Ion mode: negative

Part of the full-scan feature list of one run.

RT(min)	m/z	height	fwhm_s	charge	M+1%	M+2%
12.44	136.892	2.0e1	8	-	-	-
12.45	169.878	5.0e0	4	-	-	-
12.45	178.873	4.1e0	3	-	-	-
12.46	125.935	1.2e1	3	-	-	-
12.46	141.870	8.9e0	4	-	-	-
12.46	176.831	8.1e0	5	-	-	-
12.46	161.860	1.9e1	6	-	-	-
12.46	118.900	4.1e0	4	-	-	-
12.48	100.930	3.2e1	5	-	-	-
12.48	265.143	8.1e0	4	-	-	-
12.49	174.829	1.3e1	6	-	-	-
12.50	312.171	8.1e0	4	-	-	-
12.51	445.235	1.8e1	6	-	-	-
12.51	103.922	7.1e0	10	-	-	-
12.51	104.928	4.1e0	6	-	-	-
12.52	485.278	3.1e1	6	-	-	-
12.52	137.011	2.7e1	22	-	-	-
12.52	135.893	4.1e0	4	-	-	-
12.55	162.839	2.2e1	5	-	-	-
12.55	162.980	1.1e1	4	-	-	-
12.56	208.827	7.4e0	5	-	-	-
12.56	151.878	6.1e0	4	-	-	-
12.57	125.874	2.1e1	27	-	-	-
12.57	145.934	7.1e0	3	-	-	-
12.57	118.011	4.1e0	6	-	-	-
12.57	170.835	3.4e1	10	-	-	-
12.57	162.841	2.0e1	7	-	-	-
12.57	113.923	6.1e0	4	-	-	-
12.59	174.832	1.7e1	5	-	-	-
12.59	713.200	4.1e0	5	-	-	-
12.60	137.007	3.3e1	20	-	-	-
12.60	144.919	1.2e1	4	-	-	-
12.60	101.927	9.1e0	4	-	-	-
12.60	153.870	8.1e0	7	-	-	-
12.61	134.896	2.8e1	4	-	-	-
12.62	163.861	1.1e1	3	-	-	-
12.62	118.900	6.1e0	4	-	-	-
12.63	197.812	2.2e1	3	-	-	-
12.63	136.896	1.5e1	6	-	-	-
12.63	312.166	9.1e0	3	-	-	-
12.63	313.177	4.1e0	4	-	-	-
12.63	157.864	4.1e0	8	-	-	-
12.64	160.843	1.9e1	6	-	-	-
12.64	192.820	3.0e0	7	-	-	-
12.65	100.933	3.4e1	9	-	-	-
12.65	127.872	1.7e1	8	-	-	-
12.66	112.982	8.1e0	3	-	-	-
12.67	114.936	1.5e1	4	-	-	-
12.67	187.983	5.1e0	5	-	-	-
12.68	146.937	1.1e1	5	-	-	-
12.68	155.871	1.0e1	4	-	-	-
12.68	206.972	7.8e0	3	-	-	-
12.68	167.861	4.1e0	4	-	-	-
12.69	216.853	1.0e1	4	-	-	-
12.69	187.852	6.1e0	10	-	-	-
12.70	117.928	3.5e1	18	-	-	-
12.70	445.231	2.2e1	6	-	-	-
12.70	195.812	1.9e1	3	-	-	-
12.71	309.173	1.3e1	4	-	-	-
12.72	102.948	1.9e1	8	-	-	-
12.72	205.843	9.1e0	4	-	-	-
12.72	134.984	6.1e0	3	-	-	-
12.73	486.287	1.5e1	4	-	-	-
12.74	134.894	3.0e1	7	-	-	-
12.74	135.889	8.6e0	3	-	-	-
12.75	309.181	2.4e1	3	-	-	-
12.75	161.861	1.2e1	3	-	-	-
12.75	118.994	6.1e0	12	-	-	-
12.77	162.840	2.2e1	14	-	-	-
12.77	183.015	9.5e0	16	-	-	-
12.77	101.928	9.1e0	6	-	-	-
12.78	713.176	6.1e0	4	-	-	-
12.79	270.866	8.1e0	3	-	-	-
12.79	157.867	4.1e0	5	-	-	-
12.79	168.837	2.4e1	11	-	-	-
12.79	189.849	6.1e0	6	-	-	-
12.80	117.927	3.2e1	6	-	-	-
12.80	172.831	2.4e1	12	-	-	-
12.80	272.793	9.8e0	3	-	-	-
12.80	168.987	7.8e0	4	-	-	-
12.80	134.988	7.1e0	7	-	-	-
12.81	160.844	2.0e1	6	-	-	-
12.81	127.869	1.7e1	5	-	-	-
12.82	114.939	1.5e1	7	-	-	-
12.82	118.990	8.9e0	2	-	-	-
12.82	143.862	5.4e0	7	-	-	-
12.82	227.795	3.0e0	4	-	-	-
12.83	178.972	7.0e0	4	-	-	-
12.84	174.869	1.4e1	3	-	-	-
12.85	486.271	1.7e1	3	-	-	-
12.86	155.867	6.5e0	8	-	-	-
12.86	103.916	6.1e0	4	-	-	-
12.87	293.179	7.1e0	4	-	-	-
12.88	325.184	1.0e1	3	-	-	-
12.89	108.900	3.0e0	7	-	-	-
12.90	114.934	1.6e1	9	-	-	-
12.90	112.985	1.1e1	13	-	-	-
12.90	200.852	8.8e0	3	-	-	-
12.90	183.864	4.1e0	4	-	-	-
12.90	137.006	2.5e1	9	-	-	-
12.90	102.946	1.7e1	9	-	-	-
12.91	117.928	3.0e1	5	-	-	-
12.91	137.010	2.8e1	15	-	-	-
12.92	486.291	2.1e1	3	-	-	-
12.92	125.871	1.3e1	12	-	-	-
12.93	125.926	1.8e1	16	-	-	-
12.94	199.853	1.6e1	7	-	-	-
12.94	159.873	9.1e0	5	-	-	-
12.94	127.869	6.3e0	4	-	-	-
12.95	172.827	2.3e1	5	-	-	-
12.95	128.928	9.1e0	4	-	-	-
12.96	405.269	2.9e1	4	-	-	-
12.96	309.176	2.0e1	6	-	-	-
12.96	197.809	2.2e1	21	-	-	-
12.96	114.931	1.3e1	3	-	-	-
12.96	481.266	9.1e0	4	-	-	-
12.97	135.894	5.5e0	5	-	-	-
12.98	178.862	9.1e0	4	-	-	-
12.98	134.988	5.1e0	7	-	-	-
13.00	113.927	7.2e0	5	-	-	-
13.00	162.979	6.9e0	5	-	-	-
13.00	176.855	4.1e0	4	-	-	-
13.01	170.838	3.0e1	10	-	-	-
13.01	136.892	1.8e1	10	-	-	-
13.01	114.939	1.7e1	7	-	-	-
13.01	197.861	1.1e1	3	-	-	-
13.01	183.018	8.1e0	6	-	-	-
13.02	172.834	2.2e1	6	-	-	-
13.02	339.204	6.9e0	5	-	-	-
13.03	178.977	9.1e0	5	-	-	-
13.03	141.868	8.1e0	11	-	-	-
13.04	103.924	5.1e0	4	-	-	-
13.06	405.272	2.9e1	6	-	-	-
13.07	309.172	1.7e1	6	-	-	-
13.07	102.946	1.6e1	6	-	-	-
13.07	118.992	7.1e0	5	-	-	-
13.07	574.657	4.1e0	3	-	-	-
13.08	161.859	8.5e0	5	-	-	-
13.09	137.006	2.8e1	6	-	-	-
13.09	195.809	1.7e1	5	-	-	-
13.09	145.933	9.1e0	5	-	-	-
13.09	113.930	6.6e0	4	-	-	-
13.11	125.930	1.7e1	7	-	-	-
13.12	134.894	3.4e1	4	-	-	-
13.12	117.927	3.1e1	28	-	-	-
13.12	263.166	2.4e1	5	-	-	-
13.12	162.835	1.8e1	5	-	-	-
13.12	113.926	8.6e0	5	-	-	-
13.12	159.877	6.6e0	5	-	-	-
13.13	172.836	3.2e1	3	-	-	-
13.13	125.870	1.1e1	5	-	-	-
13.14	174.834	1.2e1	6	-	-	-
13.15	162.980	1.1e1	4	-	-	-
13.15	325.177	1.0e1	3	-	-	-
13.15	206.973	1.0e1	5	-	-	-
13.16	174.826	1.0e1	5	-	-	-
13.18	114.937	1.6e1	3	-	-	-
13.18	174.869	1.1e1	4	-	-	-
13.19	125.925	1.4e1	4	-	-	-
13.19	206.832	4.1e0	2	-	-	-
13.20	112.989	1.3e1	5	-	-	-
13.21	199.849	1.9e1	5	-	-	-
13.21	206.972	1.1e1	5	-	-	-
13.22	311.172	3.0e1	8	-	-	-
13.22	127.876	1.0e1	7	-	-	-
13.22	123.902	4.2e0	6	-	-	-
13.23	134.895	3.9e1	11	-	-	-
13.23	197.813	1.7e1	6	-	-	-
13.23	162.982	7.1e0	4	-	-	-
13.23	405.268	3.0e1	5	-	-	-
13.23	264.168	7.2e0	4	-	-	-
13.23	180.867	5.1e0	3	-	-	-
13.24	265.141	6.8e0	4	-	-	-
13.24	496.713	3.0e0	3	-	-	-
13.25	125.871	1.5e1	4	-	-	-
13.25	195.815	1.3e1	5	-	-	-
13.25	141.871	3.0e0	4	-	-	-
13.27	173.872	6.6e0	5	-	-	-
13.28	113.922	3.0e0	4	-	-	-
13.29	146.936	7.2e0	6	-	-	-
13.30	172.835	2.2e1	8	-	-	-
13.31	311.165	2.1e1	4	-	-	-
13.31	199.804	7.1e0	7	-	-	-
13.32	170.832	3.0e1	9	-	-	-
13.33	163.863	1.1e1	5	-	-	-
13.34	160.841	1.2e1	9	-	-	-
13.34	174.834	1.1e1	7	-	-	-
13.34	183.012	1.1e1	3	-	-	-
13.35	199.852	2.2e1	6	-	-	-
13.35	114.932	9.1e0	5	-	-	-
13.35	178.864	7.1e0	4	-	-	-
13.36	159.871	7.1e0	6	-	-	-
13.37	831.547	5.1e0	4	-	-	-
13.38	136.892	2.3e1	11	-	-	-
13.38	168.838	2.3e1	12	-	-	-
13.38	325.177	1.7e1	4	-	-	-
13.39	174.864	1.3e1	10	-	-	-
13.39	216.847	9.7e0	4	-	-	-
13.39	159.866	8.1e0	6	-	-	-
13.39	182.854	6.1e0	5	-	-	-
13.40	405.271	3.0e1	19	-	-	-
13.40	175.874	5.1e0	4	-	-	-
13.41	145.921	5.1e0	5	-	-	-
13.42	159.866	8.1e0	6	-	-	-
13.43	136.888	2.2e1	3	-	-	-
13.43	160.850	1.1e1	5	-	-	-
13.44	210.816	6.1e0	4	-	-	-
13.45	125.874	1.4e1	3	-	-	-
13.45	168.832	2.0e1	6	-	-	-
13.45	397.221	4.1e0	7	-	-	-
13.46	713.170	8.1e0	8	-	-	-
13.47	144.921	1.1e1	6	-	-	-
13.48	113.926	1.0e1	4	-	-	-
13.48	163.868	8.1e0	5	-	-	-
13.48	813.498	4.1e0	6	-	-	-
13.49	306.757	5.1e0	4	-	-	-
13.50	170.836	3.1e1	5	-	-	-
13.50	114.937	1.8e1	11	-	-	-
13.50	112.988	1.2e1	8	-	-	-
13.51	199.850	2.0e1	6	-	-	-
13.51	216.851	1.3e1	3	-	-	-
13.51	135.892	7.1e0	8	-	-	-
13.51	174.869	1.3e1	6	-	-	-
13.51	312.178	5.1e0	6	-	-	-
13.51	142.944	5.1e0	12	-	-	-
13.52	141.866	6.1e0	8	-	-	-
13.52	208.827	6.1e0	3	-	-	-
13.54	197.812	1.3e1	4	-	-	-
13.54	118.989	4.1e0	5	-	-	-
13.56	118.925	9.1e0	3	-	-	-
13.56	128.926	5.1e0	6	-	-	-
13.56	127.872	1.0e1	3	-	-	-
13.56	146.934	7.0e0	4	-	-	-
13.57	137.005	1.9e1	3	-	-	-
13.57	707.445	8.8e0	4	-	-	-
13.58	325.180	2.0e1	14	-	-	-
13.58	637.264	9.1e0	5	-	-	-
13.59	114.935	1.2e1	3	-	-	-
13.60	311.170	2.1e1	9	-	-	-
13.61	169.873	5.1e0	3	-	-	-
13.61	141.866	4.1e0	2	-	-	-
13.62	137.009	2.5e1	19	-	-	-
13.62	199.853	2.3e1	10	-	-	-
13.62	101.930	1.5e1	7	-	-	-
13.62	159.874	7.1e0	6	-	-	-
13.62	173.865	7.1e0	4	-	-	-
13.63	353.205	1.6e1	4	-	-	-
13.63	144.922	1.3e1	8	-	-	-
13.63	339.210	8.1e0	5	-	-	-
13.63	206.971	8.1e0	3	-	-	-
13.64	486.296	1.6e1	5	-	-	-
13.64	153.871	9.1e0	6	-	-	-
13.64	210.823	4.1e0	4	-	-	-
13.65	117.928	3.4e1	15	-	-	-
13.65	118.926	1.5e1	5	-	-	-
13.65	406.263	9.1e0	3	-	-	-
13.65	421.212	8.1e0	4	-	-	-
13.66	164.833	6.1e0	5	-	-	-
13.67	476.807	5.1e0	4	-	-	-
13.67	125.927	1.9e1	5	-	-	-
13.67	200.858	1.5e1	7	-	-	-
13.67	162.840	1.4e1	4	-	-	-
13.68	117.931	2.0e1	4	-	-	-
13.69	170.834	2.8e1	14	-	-	-
13.69	172.832	2.6e1	8	-	-	-
13.70	195.813	1.4e1	5	-	-	-
13.70	162.988	9.1e0	5	-	-	-
13.70	182.858	7.1e0	4	-	-	-
13.72	198.854	4.1e0	5	-	-	-
13.72	126.929	3.0e0	4	-	-	-
13.73	170.882	3.0e0	5	-	-	-
13.74	497.731	3.0e0	3	-	-	-
13.76	172.833	2.6e1	5	-	-	-
13.77	102.931	8.1e0	4	-	-	-
13.77	167.869	4.1e0	4	-	-	-
13.78	113.927	1.4e1	6	-	-	-
13.78	118.926	9.4e0	2	-	-	-
13.78	167.863	5.1e0	6	-	-	-
13.78	406.282	6.5e0	6	-	-	-
13.78	309.168	5.1e0	7	-	-	-
13.79	123.898	6.1e0	5	-	-	-
13.79	126.935	4.1e0	4	-	-	-
13.80	174.869	1.4e1	2	-	-	-
13.80	101.933	1.2e1	7	-	-	-
13.80	183.019	8.1e0	8	-	-	-
13.80	128.929	6.6e0	2	-	-	-
13.81	114.929	1.3e1	4	-	-	-
13.81	125.875	7.4e0	9	-	-	-
13.82	168.838	2.3e1	13	-	-	-
13.83	117.928	3.9e1	17	-	-	-
13.83	146.938	5.1e0	4	-	-	-
13.83	200.853	1.9e1	11	-	-	-
13.84	102.942	2.1e1	4	-	-	-
13.85	172.832	2.3e1	2	-	-	-
13.85	486.285	1.5e1	4	-	-	-
13.86	153.877	5.1e0	6	-	-	-
13.88	197.856	9.9e0	4	-	-	-
13.89	353.202	1.9e1	6	-	-	-
13.89	175.873	4.7e0	6	-	-	-
13.89	136.892	2.9e1	10	-	-	-
13.89	405.270	2.7e1	5	-	-	-
13.90	908.469	5.1e0	4	-	-	-
13.92	169.874	7.1e0	3	-	-	-
13.92	339.207	7.1e0	5	-	-	-
13.93	202.862	5.1e0	3	-	-	-
13.94	210.825	7.9e0	6	-	-	-
13.94	309.161	6.1e0	4	-	-	-
13.94	199.851	2.7e1	5	-	-	-
13.94	176.863	1.3e1	4	-	-	-
13.94	401.804	4.1e0	6	-	-	-
13.95	199.854	2.5e1	5	-	-	-
13.95	168.840	2.0e1	8	-	-	-
13.95	707.452	1.6e1	4	-	-	-
13.95	160.843	1.1e1	6	-	-	-
13.95	159.871	8.1e0	5	-	-	-
13.95	201.853	7.1e0	4	-	-	-
13.96	200.857	1.8e1	7	-	-	-
13.96	159.875	7.1e0	6	-	-	-
13.96	711.412	5.1e0	5	-	-	-
13.97	714.181	8.1e0	4	-	-	-
13.98	353.205	1.5e1	4	-	-	-
13.98	113.927	1.1e1	5	-	-	-
13.99	118.898	8.1e0	8	-	-	-
13.99	162.842	6.9e0	3	-	-	-
14.00	101.921	9.1e0	4	-	-	-
14.01	405.270	3.2e1	7	-	-	-
14.01	172.830	2.6e1	9	-	-	-
14.01	197.810	9.6e0	4	-	-	-
14.02	136.889	2.5e1	5	-	-	-
14.02	114.932	1.6e1	5	-	-	-
14.02	157.933	3.0e0	5	-	-	-
14.03	293.180	1.4e1	6	-	-	-
14.04	199.850	2.8e1	4	-	-	-
14.05	447.254	1.3e1	10	-	-	-
14.05	708.483	8.1e0	5	-	-	-
14.05	153.876	7.1e0	4	-	-	-
14.06	183.016	9.0e0	3	-	-	-
14.07	112.986	1.4e1	3	-	-	-
14.07	184.860	9.1e0	4	-	-	-
14.08	353.195	1.6e1	4	-	-	-
14.08	191.850	9.1e0	4	-	-	-
14.09	206.830	4.1e0	4	-	-	-
14.11	325.182	3.5e1	12	-	-	-
14.12	707.472	1.9e1	5	-	-	-
14.12	197.809	1.3e1	8	-	-	-
14.14	170.834	3.1e1	55	-	-	-
14.16	176.857	7.3e0	6	-	-	-
14.16	180.861	1.0e1	6	-	-	-
14.16	681.437	6.1e0	7	-	-	-
14.17	197.803	1.0e1	3	-	-	-
14.17	218.857	5.1e0	5	-	-	-
14.17	300.878	5.1e0	3	-	-	-
14.18	405.267	3.1e1	8	-	-	-
14.18	153.873	5.1e0	5	-	-	-
14.18	411.253	4.1e0	4	-	-	-
14.19	118.929	1.4e1	9	-	-	-
14.19	161.867	1.1e1	5	-	-	-
14.19	475.812	4.1e0	3	-	-	-
14.20	199.847	3.1e1	4	-	-	-
14.22	172.831	2.4e1	6	-	-	-
14.22	886.392	4.1e0	4	-	-	-
14.23	168.840	2.3e1	13	-	-	-
14.24	112.983	1.1e1	4	-	-	-
14.24	429.815	8.4e0	7	-	-	-
14.25	200.859	2.8e1	8	-	-	-
14.25	125.927	2.5e1	8	-	-	-
14.26	325.187	3.3e1	5	-	-	-
14.26	174.872	1.5e1	4	-	-	-
14.26	159.872	8.5e0	5	-	-	-
14.27	172.834	2.7e1	4	-	-	-
14.27	125.931	1.6e1	5	-	-	-
14.27	128.929	5.1e0	4	-	-	-
14.28	465.323	1.0e1	8	-	-	-
14.28	118.933	1.0e1	3	-	-	-
14.28	162.836	7.5e0	6	-	-	-
14.31	101.933	2.0e1	9	-	-	-
14.31	705.429	1.0e1	3	-	-	-
14.32	118.899	7.1e0	3	-	-	-
14.32	197.859	7.1e0	5	-	-	-
14.33	325.183	3.6e1	7	-	-	-
14.33	421.221	1.6e1	5	-	-	-
14.33	161.866	1.1e1	6	-	-	-
14.33	741.479	5.1e0	7	-	-	-
14.34	112.981	1.2e1	5	-	-	-
14.34	411.254	5.1e0	3	-	-	-
14.35	216.852	2.1e1	6	-	-	-
14.36	168.836	2.8e1	9	-	-	-
14.36	172.830	2.2e1	7	-	-	-
14.37	708.472	1.0e1	4	-	-	-
14.37	473.319	8.1e0	6	-	-	-
14.38	293.177	1.6e1	6	-	-	-
14.38	174.827	1.1e1	2	-	-	-
14.38	160.845	7.1e0	4	-	-	-
14.39	200.854	2.3e1	6	-	-	-
14.40	155.864	6.1e0	2	-	-	-
14.41	325.187	4.1e1	14	-	-	-
14.41	144.921	2.5e1	7	-	-	-
14.41	197.854	9.1e0	6	-	-	-
14.41	159.877	6.1e0	3	-	-	-
14.42	136.891	2.5e1	16	-	-	-
